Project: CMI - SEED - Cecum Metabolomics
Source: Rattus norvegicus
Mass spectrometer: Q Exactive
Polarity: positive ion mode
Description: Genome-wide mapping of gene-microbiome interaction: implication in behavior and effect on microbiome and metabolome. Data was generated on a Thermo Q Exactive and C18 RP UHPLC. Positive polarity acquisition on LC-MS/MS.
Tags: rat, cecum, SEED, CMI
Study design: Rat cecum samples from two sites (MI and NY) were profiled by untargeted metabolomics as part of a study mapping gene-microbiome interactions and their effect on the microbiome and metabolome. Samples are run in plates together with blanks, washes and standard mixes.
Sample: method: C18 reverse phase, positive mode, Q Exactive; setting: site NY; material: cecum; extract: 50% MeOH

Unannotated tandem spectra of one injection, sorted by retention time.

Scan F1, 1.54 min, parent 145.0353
* pic 122.0191 / 100
* pic 84.9598 / 13
* pic 121.9660 / 10
* pic 97.0077 / 8

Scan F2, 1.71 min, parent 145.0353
* pic 122.0192 / 100
* pic 84.9598 / 13
* pic 121.9662 / 12
* pic 97.0076 / 6

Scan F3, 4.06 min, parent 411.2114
* pic 411.2114 / 100
* pic 62.9821 / 46

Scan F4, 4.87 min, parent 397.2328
* pic 397.2314 / 100
* pic 62.9821 / 38
* pic 111.2167 / 5
* pic 119.8073 / 5
* pic 193.7446 / 5
* pic 79.6522 / 5
* pic 109.2291 / 5
* pic 51.1988 / 5
* pic 61.2257 / 4
* pic 79.2073 / 4

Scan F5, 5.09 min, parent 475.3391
* pic 475.3391 / 100
* pic 82.9452 / 16
* pic 89.0760 / 4
* pic 337.2560 / 4
* pic 357.9072 / 4
* pic 396.1037 / 4
* pic 66.0035 / 4
* pic 343.9373 / 4
* pic 163.9681 / 3

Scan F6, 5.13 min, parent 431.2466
* pic 431.2426 / 100
* pic 413.2342 / 21
* pic 219.3836 / 10
* pic 159.2145 / 9
* pic 235.8277 / 9
* pic 207.6102 / 9
* pic 95.7118 / 8
* pic 75.8082 / 7

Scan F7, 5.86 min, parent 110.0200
* pic 87.0040 / 100
* pic 77.9988 / 13
* pic 96.0092 / 10
* pic 67.0546 / 4
* pic 72.9373 / 4

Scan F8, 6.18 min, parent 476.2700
* pic 433.2324 / 100
* pic 313.2725 / 27
* pic 415.2222 / 18
* pic 120.9659 / 16
* pic 195.0031 / 15
* pic 176.9924 / 14
* pic 476.2750 / 8
* pic 434.2344 / 5
* pic 164.0080 / 4
* pic 207.2115 / 3

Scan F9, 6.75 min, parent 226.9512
* pic 90.9766 / 100
* pic 157.0611 / 43
* pic 91.0542 / 8
* pic 185.9434 / 5

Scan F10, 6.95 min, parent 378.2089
* pic 337.1817 / 100
* pic 355.1926 / 42
* pic 335.1670 / 28
* pic 123.0444 / 25
* pic 361.2764 / 11
* pic 87.1181 / 6
* pic 58.0096 / 6

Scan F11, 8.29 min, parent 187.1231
* pic 187.1228 / 100
* pic 88.0216 / 25
* pic 122.9645 / 17
* pic 145.9804 / 4
* pic 81.9017 / 3
* pic 113.8687 / 3
* pic 60.8954 / 2

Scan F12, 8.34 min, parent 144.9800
* pic 121.9660 / 100
* pic 62.9294 / 21
* pic 103.9555 / 14
* pic 144.9820 / 3

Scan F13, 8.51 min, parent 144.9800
* pic 121.9660 / 100
* pic 62.9294 / 20
* pic 103.9554 / 14
* pic 144.9820 / 3

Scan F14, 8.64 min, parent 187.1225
* pic 187.1226 / 100
* pic 88.0216 / 13
* pic 122.9640 / 9
* pic 145.9803 / 2
* pic 83.0863 / 1
* pic 74.0967 / 1

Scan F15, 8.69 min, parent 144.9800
* pic 121.9660 / 100
* pic 62.9294 / 21
* pic 103.9555 / 14
* pic 144.9819 / 3

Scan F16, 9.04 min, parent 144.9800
* pic 121.9662 / 100
* pic 62.9295 / 19
* pic 103.9556 / 13
* pic 144.9821 / 4

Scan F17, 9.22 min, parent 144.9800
* pic 121.9661 / 100
* pic 62.9294 / 22
* pic 103.9555 / 14
* pic 144.9820 / 4

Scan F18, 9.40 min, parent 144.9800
* pic 121.9661 / 100
* pic 62.9294 / 19
* pic 103.9555 / 12
* pic 144.9821 / 4

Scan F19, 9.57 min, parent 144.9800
* pic 121.9661 / 100
* pic 62.9294 / 19
* pic 103.9555 / 14
* pic 120.9650 / 4
* pic 144.9827 / 3

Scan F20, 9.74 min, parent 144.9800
* pic 121.9662 / 100
* pic 62.9294 / 23
* pic 103.9556 / 16
* pic 120.9650 / 10

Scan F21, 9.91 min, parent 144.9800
* pic 121.9661 / 100
* pic 62.9295 / 25
* pic 103.9555 / 14
* pic 144.9817 / 4
* pic 120.9645 / 2

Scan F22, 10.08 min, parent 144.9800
* pic 121.9661 / 100
* pic 62.9295 / 17
* pic 103.9553 / 10
* pic 144.9817 / 3

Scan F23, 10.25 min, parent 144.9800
* pic 121.9661 / 100
* pic 62.9294 / 16
* pic 103.9556 / 13
* pic 144.9820 / 2

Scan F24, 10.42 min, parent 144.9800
* pic 121.9661 / 100
* pic 62.9294 / 17
* pic 103.9555 / 14
* pic 144.9824 / 3

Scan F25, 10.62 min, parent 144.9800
* pic 121.9661 / 100
* pic 62.9294 / 23
* pic 103.9556 / 13
* pic 144.9820 / 3

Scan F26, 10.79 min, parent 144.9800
* pic 121.9661 / 100
* pic 62.9294 / 22
* pic 103.9555 / 13
* pic 144.9820 / 3

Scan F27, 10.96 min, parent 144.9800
* pic 121.9661 / 100
* pic 62.9294 / 17
* pic 103.9555 / 14
* pic 144.9821 / 3

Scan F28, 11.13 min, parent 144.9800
* pic 121.9660 / 100
* pic 62.9294 / 19
* pic 103.9555 / 14
* pic 144.9820 / 3

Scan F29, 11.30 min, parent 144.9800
* pic 121.9661 / 100
* pic 62.9294 / 20
* pic 103.9556 / 13
* pic 144.9823 / 3

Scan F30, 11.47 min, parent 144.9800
* pic 121.9661 / 100
* pic 62.9294 / 23
* pic 103.9556 / 14
* pic 144.9821 / 4

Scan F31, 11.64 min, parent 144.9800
* pic 121.9661 / 100
* pic 62.9294 / 20
* pic 103.9555 / 13
* pic 144.9819 / 3

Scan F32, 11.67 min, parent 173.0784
* pic 173.0787 / 100
* pic 56.0035 / 5

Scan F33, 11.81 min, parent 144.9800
* pic 121.9661 / 100
* pic 103.9555 / 25
* pic 62.9294 / 23
* pic 144.9821 / 3

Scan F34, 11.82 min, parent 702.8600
* pic 226.9515 / 100
* pic 158.9641 / 63
* pic 90.9766 / 61
* pic 362.9276 / 12
* pic 294.9384 / 4
* pic 91.9140 / 2

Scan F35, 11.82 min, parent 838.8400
* pic 226.9514 / 100
* pic 158.9640 / 61
* pic 90.9767 / 51
* pic 362.9242 / 21
* pic 294.9384 / 4
* pic 241.2967 / 3
* pic 175.9551 / 3
* pic 282.2008 / 3
* pic 56.9890 / 2
* pic 53.0545 / 2
